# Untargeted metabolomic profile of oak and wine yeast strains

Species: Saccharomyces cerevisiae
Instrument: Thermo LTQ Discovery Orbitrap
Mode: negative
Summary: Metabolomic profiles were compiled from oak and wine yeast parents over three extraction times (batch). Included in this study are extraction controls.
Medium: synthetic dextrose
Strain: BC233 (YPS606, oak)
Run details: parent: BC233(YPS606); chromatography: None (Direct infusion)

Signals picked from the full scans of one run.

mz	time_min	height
250.145	0.04	3.9e4
352.224	0.06	3.9e4
367.106	0.07	1.2e6
366.110	0.07	2.7e5
337.206	0.07	1.9e5
168.028	0.07	1.6e5
141.017	0.07	1.5e5
381.232	0.07	1.4e5
395.248	0.07	1.1e5
328.059	0.07	1.0e5
173.105	0.07	8.9e4
425.259	0.07	7.4e4
321.211	0.07	5.7e4
96.961	0.08	1.3e7
307.195	0.08	1.6e6
293.180	0.08	1.2e6
279.164	0.08	9.4e5
265.148	0.08	5.5e5
178.964	0.08	3.4e5
111.009	0.08	2.7e5
299.006	0.08	2.7e5
306.077	0.08	2.4e5
238.892	0.08	1.8e5
323.190	0.08	1.7e5
285.010	0.08	1.4e5
238.985	0.08	1.2e5
208.974	0.08	1.2e5
174.948	0.08	9.3e4
411.243	0.08	6.3e4
180.060	0.08	3.5e4
426.028	0.08	3.1e4
479.070	0.09	1.9e5
118.943	0.09	1.1e5
265.996	0.09	7.1e4
216.929	0.09	7.0e4
775.466	0.09	5.6e4
284.014	0.09	4.3e4
184.986	0.09	4.2e4
278.028	0.09	3.4e4
216.919	0.10	4.8e5
59.014	0.10	1.5e5
259.023	0.10	1.5e5
369.040	0.10	5.5e4
289.034	0.10	4.8e4
397.227	0.10	2.4e4
96.961	0.10	1.8e7
336.859	0.10	4.1e5
456.808	0.10	6.0e4
338.856	0.10	4.9e4
434.827	0.10	4.4e4
311.169	0.11	7.1e4
314.877	0.12	2.7e5
271.228	0.12	2.0e5
450.801	0.12	7.7e4
412.845	0.12	4.5e4
316.874	0.12	3.9e4
98.965	0.13	1.6e5
143.047	0.13	7.6e4
354.830	0.13	7.4e4
339.201	0.13	5.9e4
117.037	0.13	4.1e4
87.485	0.13	2.5e4
96.961	0.14	2.0e7
79.958	0.14	2.9e6
227.202	0.14	1.1e6
352.834	0.14	5.3e5
101.025	0.14	3.7e5
102.057	0.14	2.7e5
330.851	0.14	2.5e5
71.014	0.14	2.3e5
97.960	0.14	1.3e5
171.140	0.14	1.0e5
196.932	0.14	1.0e5
195.927	0.14	9.9e4
91.041	0.14	7.8e4
428.820	0.14	5.6e4
83.014	0.14	4.5e4
782.807	0.14	3.6e4
115.077	0.14	3.0e4
194.928	0.14	6.8e6
216.910	0.14	3.2e6
196.924	0.14	4.7e5
253.218	0.14	3.6e5
299.260	0.14	2.9e5
218.906	0.14	2.1e5
199.171	0.14	1.4e5
472.783	0.14	1.2e5
338.989	0.14	1.1e5
81.954	0.14	9.1e4
297.244	0.14	8.8e4
130.088	0.14	8.4e4
292.896	0.14	7.4e4
269.213	0.14	6.8e4
88.041	0.14	6.7e4
116.072	0.14	6.3e4
217.909	0.14	4.4e4
699.864	0.14	3.5e4
332.848	0.14	3.5e4
232.884	0.15	2.8e6
98.956	0.15	8.8e5
368.808	0.15	3.1e5
234.883	0.15	9.4e4
466.775	0.15	6.6e4
504.730	0.15	5.4e4
164.072	0.15	4.6e4
132.997	0.15	4.1e4
233.884	0.15	3.8e4
317.160	0.15	2.5e4
325.185	0.16	9.7e4
370.805	0.16	6.5e4
171.007	0.16	5.4e4
218.914	0.16	5.3e4
254.904	0.16	5.3e4
488.756	0.17	1.2e5
95.014	0.17	7.1e4
313.239	0.17	4.0e4
490.752	0.17	2.9e4
194.937	0.18	1.0e6
78.959	0.18	3.6e5
314.980	0.18	2.6e5
234.879	0.18	1.5e5
404.045	0.18	1.3e5
390.791	0.18	9.7e4
439.077	0.18	3.8e4
195.712	0.18	3.5e4
379.070	0.19	1.5e5
174.938	0.19	1.4e5
374.816	0.19	7.6e4
118.981	0.19	5.5e4
775.465	0.19	4.5e4
266.959	0.19	2.8e4
277.024	0.19	1.2e6
232.893	0.19	3.3e5
111.009	0.19	2.2e5
224.948	0.19	1.4e5
272.057	0.19	8.9e4
232.903	0.19	6.4e4
129.020	0.19	5.7e4
108.997	0.19	5.5e4
280.986	0.19	5.3e4
352.225	0.19	5.3e4
184.986	0.19	5.1e4
244.014	0.19	4.8e4
191.020	0.19	4.3e4
115.004	0.19	2.9e4
495.043	0.20	2.0e5
229.012	0.20	9.4e4
281.970	0.20	6.4e4
363.111	0.20	4.8e4
132.031	0.21	3.0e5
434.930	0.21	1.6e5
450.903	0.21	1.6e5
254.959	0.21	1.0e5
265.012	0.21	7.0e4
127.052	0.21	6.7e4
328.059	0.21	6.3e4
344.033	0.21	4.6e4
180.922	0.21	3.5e4
428.746	0.21	3.5e4
281.980	0.21	3.4e4
287.978	0.21	3.0e4
175.062	0.21	2.9e4
318.943	0.21	2.6e4
146.046	0.22	1.4e6
277.034	0.22	5.9e5
128.036	0.22	2.4e5
254.866	0.22	2.4e5
270.840	0.22	1.7e5
134.917	0.22	1.7e5
326.110	0.22	1.7e5
194.947	0.22	1.1e5
206.938	0.22	1.0e5
393.085	0.22	1.0e5
321.064	0.22	8.2e4
139.008	0.22	6.8e4
335.080	0.22	6.8e4
87.009	0.22	6.7e4
472.886	0.22	6.1e4
354.153	0.22	5.3e4
456.911	0.22	4.8e4
266.005	0.22	4.3e4
378.074	0.22	3.2e4
398.942	0.22	2.6e4
145.062	0.23	9.7e5
59.014	0.23	1.9e5
143.035	0.23	1.5e5
205.053	0.23	6.3e4
115.041	0.23	4.8e4
280.995	0.23	4.8e4
308.795	0.23	4.3e4
299.016	0.23	4.0e4
176.937	0.23	3.2e4
496.049	0.23	2.6e4
367.106	0.23	2.5e6
366.110	0.23	5.9e5
247.064	0.23	2.4e5
307.085	0.23	1.6e5
174.089	0.23	1.4e5
85.030	0.23	1.2e5
168.991	0.23	1.1e5
168.028	0.23	1.0e5
292.822	0.23	9.8e4
125.025	0.23	9.0e4
154.063	0.23	8.6e4
187.042	0.23	8.3e4
303.952	0.23	7.3e4
118.051	0.23	5.9e4
319.926	0.23	5.7e4
302.968	0.23	5.4e4
555.156	0.23	5.3e4
246.067	0.23	4.4e4
320.988	0.23	3.3e4
180.932	0.23	3.1e4
188.057	0.23	3.0e4
113.025	0.24	4.1e5
325.126	0.24	3.2e5
131.083	0.24	2.3e5
184.002	0.24	1.6e5
276.848	0.24	1.0e5
336.962	0.24	8.9e4
228.920	0.24	8.2e4
202.904	0.24	7.9e4
390.798	0.24	6.2e4
167.044	0.24	6.0e4
174.078	0.24	5.5e4
517.025	0.24	5.0e4
157.032	0.24	5.0e4
218.878	0.24	4.2e4
244.894	0.24	3.9e4
104.036	0.24	3.7e4
199.002	0.24	3.4e4
179.057	0.25	1.3e6
359.120	0.25	7.7e5
101.025	0.25	3.3e5
141.017	0.25	1.3e5
153.017	0.25	8.6e4
215.033	0.25	7.6e4
195.707	0.25	5.9e4
225.062	0.25	5.1e4
183.018	0.25	4.6e4
699.854	0.25	4.0e4
397.076	0.25	3.7e4
212.946	0.25	3.3e4
89.025	0.26	4.9e5
119.035	0.26	2.1e5
161.046	0.26	2.0e5
156.991	0.26	1.2e5
217.012	0.26	7.9e4
131.036	0.26	6.7e4
352.936	0.26	6.6e4
680.233	0.26	5.1e4
439.274	0.26	3.9e4
283.030	0.27	1.3e5
216.125	0.27	6.8e4
142.976	0.27	5.3e4
361.008	0.27	4.6e4
149.046	0.27	3.6e4
186.930	0.27	3.1e4
282.034	0.28	4.4e4
128.960	0.28	4.4e4
251.098	0.28	3.4e4
147.068	0.28	3.2e4
281.108	0.29	9.3e4
112.986	0.29	6.0e4
252.886	0.31	5.2e4
195.700	0.32	5.0e4
268.860	0.32	4.3e4
308.927	0.32	3.8e4
143.012	0.32	4.3e4
256.854	0.32	3.6e4
240.881	0.32	3.4e4
99.007	0.32	3.0e4
330.864	0.33	5.2e4
211.061	0.34	6.6e4
158.971	0.34	6.1e4
680.188	0.34	4.2e4
699.860	0.34	3.9e4
145.099	0.34	3.4e4
196.792	0.34	3.2e4
220.888	0.35	6.5e5
160.950	0.35	2.2e5
173.105	0.35	2.0e5
115.017	0.35	1.2e5
222.886	0.35	1.1e5
270.849	0.35	6.1e4
304.849	0.35	5.7e4
154.916	0.35	5.7e4
238.860	0.35	5.1e4
230.950	0.35	4.0e4
527.448	0.35	3.3e4
116.929	0.36	4.6e4
274.868	0.36	3.1e4
66.086	0.36	2.5e4
157.064	0.36	1.1e5
236.862	0.37	2.1e5
260.880	0.37	2.1e5
159.007	0.37	1.4e5
320.844	0.37	1.2e5
304.870	0.37	9.8e4
196.963	0.37	6.3e4
358.800	0.37	4.5e4
192.994	0.38	1.4e5
342.826	0.38	1.1e5
276.854	0.38	1.1e5
782.825	0.38	3.7e4
290.842	0.38	3.5e4
222.903	0.39	3.4e4
250.145	0.39	2.6e4
254.875	0.40	1.3e5
198.906	0.40	7.1e4
206.929	0.40	4.4e4
338.858	0.41	6.6e4
302.891	0.41	6.0e4
195.711	0.41	4.8e4
216.125	0.41	4.5e4
354.832	0.41	4.0e4
399.781	0.41	3.7e4
177.903	0.41	2.4e4
288.875	0.41	9.7e4
264.950	0.41	5.6e4
327.302	0.41	3.4e4
295.265	0.41	3.2e4
382.819	0.41	3.1e4
321.211	0.42	2.5e4
139.025	0.43	3.4e4
116.960	0.44	2.0e5
144.976	0.44	1.2e5
332.852	0.44	7.1e4
318.901	0.44	4.7e4
322.883	0.44	3.7e4
195.087	0.45	7.8e4
150.948	0.45	4.2e4
279.164	0.45	4.0e4
302.927	0.46	1.2e5
157.124	0.46	4.8e4
166.937	0.46	4.1e4
200.945	0.46	3.1e4
230.950	0.47	3.4e4
196.793	0.47	3.2e4
220.981	0.48	3.5e4
138.031	0.48	2.9e4
308.928	0.50	4.0e4
206.912	0.51	5.7e4
270.849	0.51	5.1e4
181.083	0.51	4.5e4
381.232	0.51	4.1e4
699.872	0.51	3.7e4
141.017	0.51	2.8e4
143.108	0.52	4.4e4
317.024	0.52	3.8e4
137.028	0.54	1.1e6
173.958	0.54	3.1e4
325.185	0.55	4.5e4
195.713	0.55	4.2e4
264.161	0.55	4.0e4
262.992	0.55	3.7e4
84.991	0.56	3.5e4
486.019	0.57	4.4e4
366.844	0.58	6.4e4
292.892	0.58	3.9e4
327.302	0.58	3.7e4
179.056	0.58	3.5e4
196.938	0.58	3.0e4
250.907	0.58	2.9e4
162.894	0.58	2.5e4
317.161	0.59	3.1e4
234.933	0.60	3.8e4
141.017	0.60	2.9e4
336.899	0.62	5.0e4
178.964	0.62	3.3e4
177.904	0.63	2.9e4
399.750	0.64	3.7e4
439.274	0.64	3.0e4
485.965	0.65	4.0e4
279.164	0.67	3.7e4
321.211	0.67	4.0e4
338.862	0.67	3.4e4
204.971	0.67	2.6e4
380.862	0.68	3.8e4
